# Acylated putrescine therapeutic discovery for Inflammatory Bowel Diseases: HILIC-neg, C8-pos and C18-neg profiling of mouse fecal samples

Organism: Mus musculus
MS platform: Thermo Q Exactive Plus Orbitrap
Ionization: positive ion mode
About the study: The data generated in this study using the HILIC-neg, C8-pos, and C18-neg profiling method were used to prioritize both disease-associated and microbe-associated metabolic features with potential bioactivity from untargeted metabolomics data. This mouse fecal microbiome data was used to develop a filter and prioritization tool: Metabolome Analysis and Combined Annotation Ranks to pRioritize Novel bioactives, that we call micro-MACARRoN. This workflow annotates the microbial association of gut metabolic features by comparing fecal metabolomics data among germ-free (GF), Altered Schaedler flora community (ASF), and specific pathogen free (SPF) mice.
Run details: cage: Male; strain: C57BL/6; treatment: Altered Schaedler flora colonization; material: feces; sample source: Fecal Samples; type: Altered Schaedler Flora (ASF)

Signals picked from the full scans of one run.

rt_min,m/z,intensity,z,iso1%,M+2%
9.52,684.202,2.9e6,1,65,51
9.54,868.683,5.7e6,1,55,16
9.56,846.702,4.6e6,1,55,16
9.56,669.542,2.2e6,1,42,11
9.56,664.587,1.6e6,1,48,11
9.59,579.534,4.3e6,1,41,10
9.59,628.587,1.8e6,1,39,-
9.62,619.526,1.1e7,1,41,-
9.62,614.571,7.9e6,1,41,10
9.73,706.631,1.9e6,1,47,12
9.73,684.649,1.9e6,1,48,12
9.75,645.542,2.2e6,1,42,10
9.75,640.587,1.6e6,1,43,10
9.80,626.590,2.6e6,1,41,10
9.90,668.654,2.6e6,1,48,11
9.90,690.636,2.3e6,1,45,11
9.98,647.458,1.3e7,1,46,-
9.99,607.565,1.7e6,1,44,10
10.01,647.557,5.3e6,1,43,10
10.02,642.602,3.6e6,1,44,10
10.05,631.563,2.3e6,1,46,9
10.11,758.221,2.0e6,1,73,57
10.15,522.524,2.0e6,1,35,-
10.21,837.657,2.3e6,1,54,18
10.29,650.643,4.9e6,1,47,18
10.29,672.625,1.9e6,1,46,-
10.32,648.607,7.4e6,1,50,14
10.32,653.562,4.4e6,1,50,13
10.32,744.591,1.5e6,1,52,15
10.34,920.730,1.5e6,1,58,17
10.45,659.594,3.4e6,1,46,12
10.45,637.612,2.0e6,1,47,13
10.47,562.534,7.4e6,1,44,10
10.47,545.507,1.7e6,1,44,9
10.48,814.670,4.2e6,1,57,18
10.48,819.625,3.6e6,1,61,20
10.54,934.746,8.3e6,1,56,19
10.64,754.648,2.0e6,1,58,17
10.66,832.239,1.5e6,1,74,63
10.71,948.762,7.1e6,1,57,19
10.75,661.610,1.5e6,1,43,11
10.76,812.654,3.5e6,1,64,19
10.76,817.609,3.1e6,1,60,18
10.83,687.625,2.3e6,1,45,-
11.00,716.669,1.6e6,1,53,17
11.00,841.608,1.5e6,1,59,18
11.01,812.654,3.8e7,1,60,18
11.01,817.609,1.6e7,1,60,20
11.01,795.627,6.6e6,1,62,20
11.01,827.672,3.5e6,-,-,-
11.01,833.582,1.5e6,1,65,22
11.02,826.669,5.9e6,-,-,-
11.03,892.737,1.7e6,1,58,21
11.25,908.768,1.5e6,1,74,22
11.26,894.753,1.4e7,1,62,21
11.26,899.708,7.4e6,1,62,20
11.30,844.738,2.4e6,1,61,20
11.30,849.693,1.7e6,1,61,18
11.36,706.648,1.6e6,1,51,-
11.38,870.753,1.3e7,1,62,-
11.38,875.708,7.4e6,1,57,19
11.39,872.760,2.4e6,-,-,-
11.40,771.603,1.6e6,1,67,19
11.41,766.648,2.8e6,1,61,18
11.42,825.693,2.1e6,1,63,16
11.43,820.737,4.3e6,1,55,17
11.46,917.697,2.5e6,-,-,-
11.46,896.769,6.7e7,1,63,20
11.46,901.724,1.9e7,1,66,21
11.46,910.783,5.6e6,1,66,22
11.47,918.701,1.6e6,1,40,-
11.52,846.754,1.0e7,1,60,19
11.52,851.709,4.6e6,1,57,20
11.54,682.649,3.2e6,1,50,15
11.54,687.604,1.8e6,1,49,13
11.57,796.738,7.6e6,1,54,16
11.57,801.693,2.3e6,1,47,18
11.60,872.769,7.2e7,1,61,19
11.60,877.724,1.9e7,1,63,19
11.60,886.784,5.7e6,1,62,20
11.60,893.698,2.5e6,1,50,21
11.61,880.715,5.1e6,1,69,23
11.63,708.664,2.1e6,1,57,15
11.66,827.709,3.4e6,1,60,17
11.67,822.753,1.1e7,1,57,17
11.70,898.785,5.7e7,1,64,20
11.70,903.740,1.5e7,1,63,21
11.70,912.800,4.5e6,1,69,23
11.70,919.713,1.8e6,1,65,26
11.72,810.753,1.4e6,1,55,17
11.73,862.784,3.8e6,1,59,20
11.74,848.769,4.1e7,1,59,19
11.74,853.724,1.2e7,1,60,18
11.74,869.698,1.5e6,1,57,25
11.79,671.573,2.4e6,1,49,13
11.79,666.618,4.9e6,1,46,12
11.79,369.351,2.7e6,1,29,5
11.82,874.785,5.2e7,1,61,19
11.82,879.740,1.6e7,1,61,19
11.82,888.800,4.7e6,1,62,19
